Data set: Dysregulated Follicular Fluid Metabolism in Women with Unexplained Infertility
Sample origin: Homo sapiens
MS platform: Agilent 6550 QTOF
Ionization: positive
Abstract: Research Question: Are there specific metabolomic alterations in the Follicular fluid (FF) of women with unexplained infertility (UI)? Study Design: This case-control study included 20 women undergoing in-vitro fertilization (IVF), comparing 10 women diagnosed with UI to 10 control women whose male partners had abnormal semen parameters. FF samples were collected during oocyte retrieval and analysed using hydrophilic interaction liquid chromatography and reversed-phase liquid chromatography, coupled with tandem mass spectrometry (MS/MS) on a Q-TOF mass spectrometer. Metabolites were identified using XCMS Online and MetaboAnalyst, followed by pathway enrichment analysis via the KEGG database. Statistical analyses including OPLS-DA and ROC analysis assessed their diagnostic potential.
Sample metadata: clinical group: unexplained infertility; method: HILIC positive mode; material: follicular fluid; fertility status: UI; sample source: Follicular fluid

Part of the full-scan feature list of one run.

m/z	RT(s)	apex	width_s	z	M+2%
709.470	327	2.5e3	29	-	-
475.309	327	2.4e3	25	-	-
405.269	327	2.2e3	33	-	-
553.242	331	1.1e4	25	-	-
780.543	331	1.0e4	25	-	-
378.249	331	2.7e3	25	-	-
603.359	335	7.1e3	40	-	-
622.402	335	6.0e3	51	-	-
138.054	335	3.7e3	19	-	-
513.349	335	3.6e3	29	-	-
638.424	335	3.0e3	40	-	-
498.897	345	1.0e4	21	-	-
566.883	345	1.0e4	21	-	-
634.872	345	9.7e3	21	-	-
702.858	345	9.4e3	21	-	-
556.855	350	4.4e3	21	-	-
551.363	356	8.5e3	52	-	-
166.084	356	6.7e3	15	-	-
455.387	360	1.1e4	23	-	-
511.373	360	1.1e4	27	-	-
315.223	360	1.1e4	52	-	-
554.414	360	9.8e3	30	-	-
791.519	360	8.8e3	36	1	-
468.331	360	8.7e3	44	-	-
437.288	360	8.4e3	52	-	-
577.378	360	8.4e3	45	-	-
691.455	360	8.2e3	30	-	-
480.327	360	7.9e3	44	-	-
451.298	360	7.5e3	48	1	-
508.325	360	7.3e3	52	-	-
493.323	360	7.3e3	41	-	-
620.415	360	7.1e3	33	-	-
341.309	360	7.0e3	33	-	-
569.465	360	6.5e3	14	-	-
734.496	360	6.4e3	19	-	-
221.020	360	6.2e3	48	-	-
762.492	360	6.1e3	30	-	-
385.298	360	6.0e3	55	-	-
665.443	360	5.5e3	36	-	-
805.535	360	5.5e3	25	-	-
689.440	360	5.4e3	30	-	-
439.304	360	5.3e3	30	-	-
819.516	360	5.2e3	30	-	-
494.334	360	5.1e3	33	-	-
539.369	360	5.1e3	44	-	-
340.278	360	4.8e3	48	-	-
498.428	360	4.7e3	19	-	-
414.362	360	4.6e3	18	-	-
338.261	360	4.4e3	30	-	-
411.303	360	4.4e3	19	-	-
722.498	360	4.3e3	76	-	-
454.355	360	4.2e3	30	-	-
618.400	360	4.2e3	30	-	-
732.478	360	4.1e3	25	-	-
460.312	360	4.0e3	30	-	-
708.480	360	4.0e3	29	-	-
452.337	360	4.0e3	30	-	-
326.235	360	3.9e3	34	-	-
463.308	360	3.9e3	70	-	-
540.439	360	3.8e3	19	-	-
497.397	360	3.8e3	30	-	-
284.216	360	3.7e3	33	-	-
340.236	360	3.5e3	77	-	-
555.397	364	1.1e4	29	-	-
314.263	364	1.1e4	48	-	-
357.305	364	1.0e4	34	-	-
556.423	364	9.9e3	30	-	-
523.367	364	9.6e3	23	-	-
375.316	364	9.2e3	26	-	-
553.381	364	8.9e3	37	-	-
362.368	364	8.5e3	26	-	-
594.404	364	8.1e3	36	-	-
537.384	364	8.0e3	43	-	-
174.122	364	8.0e3	78	-	-
400.347	364	7.9e3	26	-	-
329.311	364	7.5e3	26	-	-
783.563	364	6.5e3	84	-	-
608.413	364	6.3e3	33	-	-
428.339	364	6.0e3	30	-	-
598.439	364	6.0e3	30	-	-
392.280	364	5.8e3	30	-	-
596.417	364	5.6e3	36	-	-
443.389	364	5.5e3	26	-	-
372.352	364	5.5e3	26	-	-
361.337	364	5.4e3	20	-	-
328.279	364	5.2e3	41	-	-
781.544	364	5.2e3	55	-	-
371.320	364	5.0e3	30	-	-
471.382	364	4.9e3	22	-	-
328.234	364	4.4e3	36	-	-
432.374	364	4.1e3	20	-	-
257.242	364	4.0e3	41	-	-
406.277	364	3.8e3	22	-	-
482.338	364	3.8e3	41	-	-
638.432	364	3.8e3	20	-	-
356.763	364	3.5e3	15	-	-
421.293	364	3.4e3	23	-	-
506.344	364	3.2e3	33	-	-
626.433	368	1.0e4	26	-	-
512.355	368	1.0e4	62	-	-
